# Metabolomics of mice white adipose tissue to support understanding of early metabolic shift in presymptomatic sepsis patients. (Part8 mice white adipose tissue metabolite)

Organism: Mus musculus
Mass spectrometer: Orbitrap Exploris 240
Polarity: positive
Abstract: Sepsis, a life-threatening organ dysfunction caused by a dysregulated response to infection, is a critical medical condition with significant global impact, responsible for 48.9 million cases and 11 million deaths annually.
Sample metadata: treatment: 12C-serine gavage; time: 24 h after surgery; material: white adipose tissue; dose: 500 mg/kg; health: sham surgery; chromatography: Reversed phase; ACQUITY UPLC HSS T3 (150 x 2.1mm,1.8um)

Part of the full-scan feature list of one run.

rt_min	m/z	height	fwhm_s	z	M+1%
8.92	88.022	7.2e4	7	-	-
8.92	291.195	6.7e4	4	-	-
8.93	203.128	3.6e5	5	-	-
8.93	281.173	3.4e5	3	-	-
8.93	143.070	2.9e5	4	-	-
8.93	111.044	2.3e5	4	-	-
8.93	420.154	2.0e5	3	-	-
8.93	238.099	1.6e5	83	-	-
8.93	239.163	1.2e5	13	-	-
8.93	217.068	1.0e5	9	-	-
8.94	299.062	6.2e5	4	-	-
8.94	299.079	5.0e5	4	-	-
8.94	149.045	4.3e5	4	-	-
8.94	411.094	3.9e5	3	-	-
8.94	163.060	3.4e5	3	-	-
8.94	181.071	3.3e5	4	-	-
8.94	224.063	1.9e5	3	-	-
8.94	225.060	1.8e5	3	-	-
8.94	406.138	1.8e5	3	-	-
8.94	281.051	1.7e5	3	-	-
8.94	683.294	1.5e5	12	-	-
8.94	300.061	1.1e5	3	-	-
8.94	337.271	7.4e4	7	-	-
8.94	434.852	6.6e4	6	-	-
8.95	115.039	1.5e5	5	-	-
8.95	313.330	7.7e4	6	-	-
8.96	237.185	1.1e5	11	-	-
8.96	372.892	1.1e5	10	-	-
8.96	127.075	1.0e5	6	-	-
8.96	175.090	9.2e4	12	-	-
8.96	564.359	9.1e4	7	-	-
8.96	99.080	8.4e4	7	-	-
8.97	310.201	1.2e5	6	-	-
8.97	335.165	1.0e5	5	-	-
8.97	654.259	1.0e5	10	-	-
8.98	233.211	5.5e5	3	-	-
8.98	181.049	4.8e5	3	-	-
8.98	317.115	4.2e5	4	-	-
8.98	359.290	3.7e5	4	-	-
8.98	330.210	1.8e5	6	-	-
8.98	226.141	1.1e5	12	-	-
8.98	413.266	1.0e5	10	-	-
8.98	324.217	1.0e5	3	-	-
8.98	711.505	9.7e4	5	-	-
8.98	438.379	6.8e4	6	-	-
8.99	332.331	3.2e5	3	-	-
8.99	207.174	1.6e5	18	-	-
8.99	350.947	6.8e4	7	-	-
8.99	89.964	6.6e4	7	-	-
9.00	129.055	3.7e5	3	-	-
9.00	217.143	3.4e5	4	-	-
9.00	281.173	3.2e5	3	-	-
9.00	258.279	1.2e5	3	-	-
9.00	332.860	1.2e5	20	-	-
9.00	236.072	1.2e5	10	-	-
9.01	399.235	6.1e5	4	1	16
9.01	359.243	3.3e5	4	-	-
9.01	277.237	2.9e5	4	-	-
9.01	659.983	1.8e5	18	-	-
9.01	394.280	1.1e5	3	-	-
9.01	125.096	9.8e4	13	-	-
9.01	514.395	8.6e4	3	-	-
9.01	291.195	8.4e4	6	-	-
9.01	601.374	7.7e4	8	-	-
9.01	481.817	7.7e4	7	-	-
9.03	293.209	1.7e5	4	-	-
9.03	535.335	1.0e5	9	-	-
9.03	169.122	1.0e5	13	-	-
9.05	313.178	1.6e5	3	-	-
9.05	253.143	1.5e5	10	-	-
9.05	151.112	8.3e4	5	-	-
9.06	415.247	2.5e5	7	-	-
9.06	410.292	1.3e5	5	-	-
9.06	183.138	8.7e4	8	-	-
9.07	233.190	6.4e5	4	-	-
9.07	292.285	6.2e5	4	-	-
9.07	397.236	5.7e5	6	1	26
9.07	355.215	3.0e5	3	-	-
9.07	659.481	2.6e5	19	-	-
9.07	183.174	2.5e5	5	-	-
9.07	316.321	2.4e5	3	-	-
9.07	411.253	2.0e5	5	-	-
9.07	131.070	1.7e5	7	-	-
9.07	399.179	1.5e5	3	-	-
9.07	366.865	1.3e5	22	-	-
9.07	600.697	1.2e5	22	-	-
9.08	357.244	4.8e5	5	-	-
9.08	375.255	3.1e5	5	-	-
9.08	406.297	2.8e5	5	-	-
9.08	115.039	1.7e5	19	-	-
9.08	221.117	1.3e5	22	-	-
9.08	503.822	1.1e5	14	-	-
9.08	179.107	1.0e5	27	-	-
9.08	137.096	1.0e5	24	-	-
9.08	225.185	9.4e4	22	-	-
9.09	396.240	1.4e5	5	-	-
9.09	513.322	1.3e5	61	-	-
9.09	394.316	1.3e5	3	-	-
9.09	422.348	1.2e5	4	-	-
9.09	405.301	1.2e5	4	-	-
9.09	689.492	1.2e5	10	-	-
9.09	139.112	8.5e4	15	-	-
9.10	538.145	1.2e5	3	-	-
9.10	548.452	9.2e4	7	-	-
9.11	299.062	4.6e5	4	-	-
9.11	298.082	2.3e5	5	-	-
9.11	299.078	1.5e5	3	-	-
9.11	211.133	1.1e5	22	-	-
9.12	592.128	2.3e5	3	-	-
9.12	163.112	8.6e4	10	-	-
9.13	345.309	1.8e5	3	-	-
9.13	223.169	7.6e4	7	-	-
9.13	113.096	6.5e4	3	-	-
9.15	437.297	1.5e5	3	-	-
9.15	344.303	1.3e5	3	-	-
9.15	293.209	9.5e4	5	-	-
9.15	371.101	9.1e4	4	-	-
9.15	151.112	8.9e4	7	-	-
9.15	427.378	7.9e4	3	-	-
9.15	111.080	6.9e4	5	-	-
9.17	87.085	7.9e4	4	-	-
9.17	89.964	6.3e4	3	-	-
9.18	572.436	1.8e5	7	-	-
9.18	616.463	1.6e5	9	-	-
9.18	660.487	1.3e5	10	-	-
9.18	264.253	1.2e5	6	-	-
9.18	667.479	1.1e5	14	-	-
9.18	686.439	9.1e4	9	-	-
9.18	661.311	8.7e4	5	-	-
9.19	423.241	6.0e5	4	1	26
9.19	467.205	3.1e5	4	-	-
9.19	445.224	2.4e5	3	-	-
9.19	528.411	2.2e5	6	-	-
9.19	746.561	2.1e5	7	-	-
9.19	458.181	1.9e5	3	-	-
9.19	311.116	1.1e5	3	-	-
9.19	193.122	8.9e4	6	-	-
9.19	699.266	8.1e4	6	-	-
9.20	427.267	5.1e5	5	1	22
9.20	326.378	3.9e5	4	-	-
9.20	387.274	2.7e5	5	-	-
9.20	484.385	2.2e5	9	-	-
9.20	341.267	2.1e5	3	-	-
9.20	213.185	1.9e5	5	-	-
9.20	237.221	1.2e5	12	-	-
9.20	463.136	1.2e5	3	-	-
9.20	313.330	8.9e4	6	-	-
9.20	290.926	7.7e4	5	-	-
9.20	249.206	7.5e4	5	-	-
9.21	308.280	6.4e5	8	1	18
9.21	352.306	6.0e5	8	1	18
9.21	335.279	5.7e5	9	1	21
9.21	396.332	4.1e5	7	1	26
9.21	255.232	3.6e5	14	-	-
9.21	350.327	1.5e5	6	-	-
9.21	372.893	1.0e5	6	-	-
9.21	654.259	9.9e4	8	-	-
9.21	246.862	8.9e4	4	-	-
9.21	313.236	8.7e4	8	-	-
9.21	472.781	8.5e4	5	-	-
9.21	294.920	7.6e4	4	-	-
9.21	190.988	7.3e4	7	-	-
9.22	787.981	2.1e5	7	-	-
9.22	143.070	7.6e4	7	-	-
9.23	437.374	1.9e5	3	-	-
9.23	217.068	8.9e4	8	-	-
9.24	300.290	2.4e5	7	-	-
9.24	226.217	1.4e5	5	-	-
9.24	438.379	1.2e5	9	-	-
9.25	415.210	2.8e5	6	-	-
9.25	637.469	2.5e5	20	-	-
9.25	321.149	1.6e5	3	-	-
9.25	296.899	1.0e5	20	-	-
9.25	144.066	8.4e4	23	-	-
9.27	318.244	5.3e5	4	-	-
9.27	95.085	4.6e5	6	-	-
9.27	574.449	4.5e5	3	-	-
9.27	109.101	4.5e5	5	-	-
9.27	579.404	4.3e5	3	-	-
9.27	301.218	4.3e5	4	-	-
9.27	201.185	3.9e5	4	-	-
9.27	306.264	3.7e5	4	-	-
9.27	323.200	3.7e5	4	-	-
9.27	372.347	3.1e5	3	-	-
9.27	215.201	2.7e5	3	-	-
9.27	375.146	2.1e5	3	-	-
9.27	332.262	2.0e5	3	-	-
9.27	85.101	1.6e5	20	-	-
9.27	165.164	1.5e5	4	-	-
9.27	377.254	1.5e5	6	-	-
9.27	317.248	1.3e5	3	-	-
9.27	97.101	1.2e5	24	-	-
9.27	295.226	1.1e5	16	-	-
9.27	198.185	9.6e4	26	-	-
9.27	121.101	9.5e4	11	-	-
9.27	67.054	8.6e4	7	-	-
9.28	315.234	2.0e5	3	-	-
9.28	237.148	1.6e5	8	-	-
9.28	337.216	1.5e5	4	-	-
9.28	665.461	1.1e5	16	-	-
9.28	98.079	9.2e4	15	-	-
9.29	385.293	3.9e5	4	-	-
9.29	503.205	3.9e5	4	-	-
9.29	655.512	1.7e5	5	-	-
9.29	443.267	1.4e5	3	-	-
9.29	394.353	1.4e5	7	-	-
9.29	181.086	1.2e5	4	-	-
9.30	233.190	3.6e5	3	-	-
9.30	637.970	2.0e5	24	-	-
9.30	645.466	1.6e5	16	-	-
9.30	257.247	1.4e5	5	-	-
9.32	373.306	5.8e5	4	1	25
9.33	290.926	7.4e4	6	-	-
9.34	387.274	6.1e5	9	1	24
9.34	214.217	1.8e5	10	-	-
9.34	537.535	8.2e4	5	-	-
9.34	699.264	7.2e4	4	-	-
9.35	763.473	1.5e5	8	-	-
9.35	438.379	1.4e5	5	-	-
9.35	366.865	9.3e4	6	-	-
9.35	200.128	8.9e4	9	-	-
9.36	429.319	5.8e5	5	-	-
9.36	531.257	4.9e5	4	1	26
9.36	407.336	2.5e5	3	-	-
9.36	89.071	1.2e5	6	-	-
9.36	139.112	8.2e4	5	-	-
9.36	491.309	7.8e4	10	-	-
9.36	291.195	7.4e4	9	-	-
9.38	355.285	1.7e5	5	-	-
9.38	111.080	8.4e4	10	-	-
9.38	376.298	8.0e4	7	-	-
9.38	193.122	8.0e4	5	-	-
9.38	198.185	7.9e4	4	-	-
9.39	398.275	3.3e5	11	-	-
9.39	395.277	1.5e5	3	-	-
9.39	288.922	1.2e5	33	-	-
9.39	294.920	8.0e4	13	-	-
9.40	253.216	1.9e5	7	-	-
9.41	623.453	1.8e5	10	2	77
9.41	416.354	1.7e5	10	-	-
9.41	329.280	1.4e5	3	-	-
9.41	235.206	8.5e4	3	-	-
9.41	237.185	8.0e4	7	-	-
9.41	149.961	7.6e4	8	-	-
9.42	739.606	4.2e5	7	1	53
9.42	615.957	2.3e5	16	-	-
9.42	443.241	1.4e5	7	-	-
9.43	271.190	4.3e5	4	-	-
9.43	402.339	3.3e5	9	1	24
9.43	293.173	2.4e5	4	-	-
9.43	741.459	2.4e5	7	2	63
9.43	473.345	2.1e5	3	-	-
9.43	288.216	2.0e5	4	-	-
9.43	413.251	1.6e5	3	-	-
9.43	421.309	1.1e5	11	-	-
9.43	408.296	1.1e5	3	-	-
9.43	399.269	1.0e5	9	-	-
9.43	401.342	8.8e4	6	-	-
9.43	86.060	8.5e4	5	-	-
9.44	390.358	4.7e5	12	1	30
9.44	719.445	3.0e5	6	2	84
9.44	503.822	1.0e5	8	-	-
9.44	99.080	9.3e4	16	-	-
9.44	327.078	9.1e4	13	-	-
9.44	385.312	9.0e4	7	-	-
9.44	113.096	7.9e4	6	-	-
9.45	697.432	4.6e5	8	2	90
9.45	344.226	3.4e5	9	-	-
9.45	267.268	2.9e5	12	-	-
9.45	364.227	2.2e5	5	-	-
9.45	253.180	9.6e4	16	-	-
9.45	225.184	8.8e4	3	-	-
9.45	350.947	7.1e4	5	-	-
9.46	615.456	2.8e5	20	-	-
9.46	393.309	2.5e5	4	-	-
9.46	115.039	1.6e5	8	-	-
9.46	209.190	1.4e5	41	-	-
9.46	349.181	1.1e5	6	-	-
9.46	151.112	1.0e5	21	-	-
9.46	139.075	6.7e4	7	-	-
9.47	87.077	2.2e5	21	-	-
9.47	332.860	1.1e5	28	-	-
9.47	579.360	1.0e5	5	-	-
9.47	188.128	9.2e4	17	-	-
9.47	482.405	8.1e4	11	-	-
9.47	517.778	7.2e4	5	-	-
9.49	601.440	1.8e5	9	-	-
9.49	214.217	1.4e5	3	-	-
9.49	548.452	6.9e4	4	-	-
9.50	72.044	1.2e5	195	-	-
9.50	137.096	8.6e4	13	-	-
9.50	200.128	7.3e4	8	-	-
9.51	704.516	1.3e5	3	-	-
9.51	469.295	8.7e4	13	-	-
9.51	193.143	7.5e4	4	-	-
9.52	239.200	7.8e4	12	-	-
9.52	528.768	6.9e4	8	-	-
9.53	616.462	3.2e5	5	-	-
9.53	280.225	2.2e5	6	-	-
9.53	600.697	9.4e4	16	-	-
9.53	409.329	9.0e4	8	-	-
9.53	249.206	8.2e4	20	-	-
9.53	350.947	8.0e4	5	-	-
9.54	572.437	3.4e5	3	-	-
9.54	115.038	1.4e5	8	-	-
9.54	355.285	1.2e5	3	-	-
9.54	601.941	1.1e5	6	-	-
9.54	199.133	1.0e5	3	-	-
9.54	198.185	9.7e4	12	-	-
9.54	143.070	9.6e4	18	-	-
9.54	277.180	9.3e4	267	-	-
9.54	98.079	7.8e4	9	-	-
9.55	528.411	3.2e5	5	-	-
9.55	269.209	2.7e5	4	-	-
9.55	264.253	2.5e5	4	-	-
9.55	361.222	1.9e5	5	-	-
9.55	434.276	1.4e5	4	-	-
9.55	273.097	1.3e5	3	-	-
9.55	701.409	1.2e5	206	-	-
9.55	441.189	1.0e5	3	-	-
9.55	298.310	7.9e4	5	-	-
9.55	89.085	7.8e4	6	-	-
9.56	484.384	3.8e5	5	-	-
9.56	259.246	1.4e5	5	-	-
9.56	337.272	8.3e4	5	-	-
9.56	193.122	7.9e4	10	-	-
9.57	440.358	4.6e5	4	1	18
9.57	408.253	1.6e5	9	-	-
9.57	129.052	1.2e5	212	-	-
9.57	438.379	1.0e5	6	-	-
9.57	520.333	7.3e4	3	-	-
9.58	680.425	6.4e5	4	1	41
9.58	600.468	5.2e5	5	1	35
9.58	308.280	4.8e5	4	-	-
9.58	396.332	4.5e5	4	-	-
9.58	335.279	4.1e5	4	-	-
9.58	352.306	3.7e5	4	-	-
9.58	491.307	1.1e5	5	-	-
9.59	284.331	6.0e5	7	1	22
9.59	579.928	1.2e5	9	-	-
9.59	468.787	9.3e4	3	-	-
9.59	293.209	7.7e4	4	-	-
9.61	330.337	5.3e5	5	-	-
9.61	936.568	5.0e5	9	1	57
9.61	235.205	1.1e5	4	-	-
9.62	724.451	4.0e5	5	1	43
9.62	341.172	1.8e5	4	-	-
9.62	298.274	1.6e5	5	-	-
9.62	183.138	7.6e4	7	-	-
9.62	163.075	7.4e4	7	-	-
9.62	446.802	6.8e4	5	-	-
9.63	433.274	3.5e5	10	2	58
9.63	320.243	2.1e5	5	-	-
9.63	644.494	2.0e5	5	-	-
9.63	579.426	1.7e5	14	-	-
9.63	115.039	1.3e5	7	-	-
9.63	134.959	9.3e4	20	-	-
9.64	298.347	1.3e5	4	-	-
9.64	197.117	7.6e4	10	-	-
9.65	387.274	2.7e5	5	-	-
9.65	241.216	2.3e5	7	-	-
9.65	452.280	1.9e5	9	-	-
9.65	768.478	1.7e5	3	-	-
9.65	395.277	1.4e5	3	-	-
9.65	355.285	1.2e5	4	-	-
9.65	537.536	8.3e4	5	-	-
9.65	472.780	8.0e4	19	-	-
9.66	593.944	1.7e5	17	-	-
9.66	564.359	8.3e4	6	-	-
9.67	375.290	6.0e5	4	2	40
9.67	557.348	1.1e5	39	-	-
9.68	325.178	2.5e5	7	-	-
9.68	139.112	2.2e5	5	-	-
9.68	199.133	2.0e5	6	-	-
9.68	121.101	1.2e5	20	-	-
9.68	332.279	1.1e5	6	-	-
9.68	366.777	1.0e5	3	-	-
9.68	528.768	7.9e4	22	-	-
9.68	630.391	7.7e4	6	-	-
9.68	548.452	7.4e4	57	-	-
9.69	397.304	4.6e5	4	2	46
9.69	227.164	2.3e5	9	-	-
9.69	301.216	1.4e5	4	-	-
9.69	541.336	1.3e5	9	-	-
9.69	535.335	9.7e4	48	-	-
9.69	179.107	9.0e4	9	-	-
9.70	419.818	1.9e5	3	2	55
9.70	380.337	7.6e4	7	-	-
9.72	115.038	1.2e5	5	-	-
9.72	249.206	7.8e4	35	-	-
9.72	281.912	7.5e4	32	-	-
9.73	318.264	5.2e5	7	1	22
9.73	557.414	1.5e5	11	-	-
9.73	495.224	9.4e4	14	-	-
9.73	609.881	8.6e4	12	-	-
9.73	267.231	8.2e4	20	-	-
9.73	308.279	7.8e4	5	-	-
9.74	584.358	5.5e5	10	1	41
9.74	372.347	3.8e5	4	-	-
9.74	540.332	3.8e5	10	-	-
